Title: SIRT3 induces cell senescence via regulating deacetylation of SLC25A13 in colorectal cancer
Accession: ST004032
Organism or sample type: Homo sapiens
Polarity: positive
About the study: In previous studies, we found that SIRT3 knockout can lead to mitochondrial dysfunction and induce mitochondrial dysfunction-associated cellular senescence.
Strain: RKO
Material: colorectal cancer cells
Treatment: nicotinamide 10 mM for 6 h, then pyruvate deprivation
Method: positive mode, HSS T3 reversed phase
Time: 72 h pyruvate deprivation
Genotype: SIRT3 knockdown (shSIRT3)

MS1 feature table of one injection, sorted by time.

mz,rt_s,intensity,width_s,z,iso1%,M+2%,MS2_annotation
79.0215,88,2.0e7,9,1,2,5,
178.9918,88,6.5e6,5,-,-,-,
157.0101,88,6.3e6,5,-,-,-,
80.9481,89,1.9e7,11,-,-,-,
82.9452,89,6.8e6,11,-,-,-,
118.0860,90,8.1e7,5,1,6,-,
164.9293,90,1.2e7,14,-,-,-,
192.0316,93,9.4e6,4,-,-,-,
175.1182,93,6.7e6,14,1,7,-,Arginine; C6H14N4O2 [M+H]+
104.1070,94,8.5e7,9,-,-,-,
635.1379,94,7.6e6,12,1,25,11,
307.0817,95,5.3e7,13,2,24,-,
613.1560,95,1.3e7,15,1,24,9,
203.0516,95,7.3e6,17,1,8,-,
190.0117,95,6.7e6,16,-,-,-,
147.0758,96,1.0e7,13,1,5,-,Glutamine; C5H10N2O3 [M+H]+
174.0379,96,8.5e6,9,-,-,-,
184.0725,97,9.3e6,19,-,-,-,Phosphocholine; C5H15NO4P [M]+
84.0810,98,1.3e7,13,-,-,-,
330.0713,99,3.6e7,22,1,10,5,
352.0531,99,8.7e6,19,1,11,5,
120.0652,99,8.0e6,12,-,-,-,C4H10NO3+
148.0598,100,2.5e7,27,-,-,-,glutamic acid; C5H9NO4 [M+H]+
84.0446,100,1.1e7,20,-,-,-,
98.9842,101,4.7e7,3,-,-,-,
116.0704,102,2.7e7,6,-,-,-,
142.9474,102,9.4e6,8,-,-,-,
98.9842,104,5.1e7,4,-,-,-,
84.0810,104,1.9e7,6,-,-,-,
115.1115,105,7.7e6,16,-,-,-,
116.0704,109,3.6e7,8,-,-,-,
145.0489,109,8.0e6,16,-,-,-,C6H9O4+
115.1115,109,7.8e6,3,-,-,-,
123.0549,109,6.1e6,9,-,-,-,C6H7N2O+
113.0344,110,2.7e7,6,-,-,-,C4H5N2O2+
174.0378,110,1.0e7,15,-,-,-,
152.0560,111,6.3e7,8,-,-,-,C5H6N5O+
84.0810,111,2.7e7,19,-,-,-,
90.0551,111,5.5e6,21,-,-,-,
118.0860,116,1.1e8,6,-,-,-,
123.0549,116,8.9e6,16,1,8,-,C6H7N2O+
255.0962,116,6.8e6,6,1,13,-,Nicotinamide riboside; C11H15N2O5 [M]+
150.0577,117,3.4e7,4,-,-,-,Methionine; C5H11NO2S [M+H]+
133.0312,117,7.5e6,4,-,-,-,
145.0489,119,8.2e6,6,-,-,-,C6H9O4+
89.0599,121,1.5e7,26,-,-,-,
150.0768,122,3.9e7,5,1,6,-,
115.1115,122,8.8e6,21,-,-,-,
166.0525,122,7.6e6,33,-,-,-,Methionine sulfoxide; C5H11NO3S [M+H]+
150.0577,123,5.3e7,6,-,-,-,Methionine; C5H11NO2S [M+H]+
99.0805,123,9.3e6,27,-,-,-,
145.0489,123,8.6e6,5,-,-,-,C6H9O4+
192.0316,123,8.6e6,6,1,6,5,C6H10NO4S+
153.0596,125,1.2e7,4,-,-,-,
75.0444,125,9.2e6,33,1,6,-,
112.0504,125,7.8e6,5,-,-,-,C4H6N3O+
153.0593,126,4.3e7,6,-,-,-,
148.0420,126,1.3e7,16,-,-,-,C5H10NO2S+
127.0386,126,1.0e7,25,-,-,-,C6H7O3+
130.0494,126,8.4e6,7,-,-,-,
136.0612,127,7.5e7,5,1,6,-,C5H6N5+
287.1096,127,8.5e6,5,1,12,-,
153.0400,127,5.8e6,4,-,-,-,
153.0530,130,1.5e7,8,1,6,-,
627.1833,130,6.5e6,10,1,26,5,
153.0400,131,7.7e6,5,1,5,-,
152.0560,131,8.2e8,9,1,5,-,C5H6N5O+
303.1045,131,4.8e7,7,1,11,-,
132.0763,131,7.9e6,14,-,-,-,
150.0577,132,1.5e8,9,-,-,-,Methionine; C5H11NO2S [M+H]+
112.0504,132,2.2e7,7,1,5,-,
395.1401,132,1.9e7,9,1,15,-,
244.0916,132,1.6e7,10,1,12,-,
174.0378,132,1.2e7,19,1,7,-,
325.0863,132,7.2e6,14,-,-,-,
459.1381,132,6.0e6,11,1,18,-,
89.0599,134,1.4e7,12,-,-,-,
115.1115,134,8.5e6,10,-,-,-,
75.0444,134,8.1e6,39,-,-,-,
130.0494,135,1.2e7,5,-,-,-,
256.0802,135,9.8e6,8,1,13,-,
124.0389,135,7.2e6,7,1,7,-,
104.0528,135,7.1e6,13,1,5,-,C4H10NS+
150.0577,136,1.7e8,4,1,0,-,Methionine; C5H11NO2S [M+H]+
133.0313,136,3.9e7,12,-,-,-,C5H9O2S+
204.1221,136,1.3e7,8,1,12,-,Acetylcarnitine; C9H18NO4 [M]+
151.0611,136,9.7e6,12,-,-,-,
113.0344,137,9.2e7,14,1,5,4,Uracil; C4H4N2O2 [M+H]+
84.0810,137,2.2e7,6,-,-,-,
127.0386,138,1.2e7,100,-,-,-,C6H7O3+
145.0489,138,1.0e7,36,-,-,-,C6H9O4+
325.0415,139,1.1e7,10,1,12,-,
130.0494,140,2.4e7,5,-,-,-,
148.0420,141,1.9e7,18,1,6,5,C5H10NO2S+
99.0805,144,9.4e6,17,-,-,-,
330.0711,144,7.7e6,23,-,-,-,
130.0494,145,4.4e7,9,1,5,1,
84.0446,146,1.4e7,13,-,-,-,
118.0860,146,6.9e6,15,-,-,-,
338.0997,148,1.6e7,9,1,14,4,
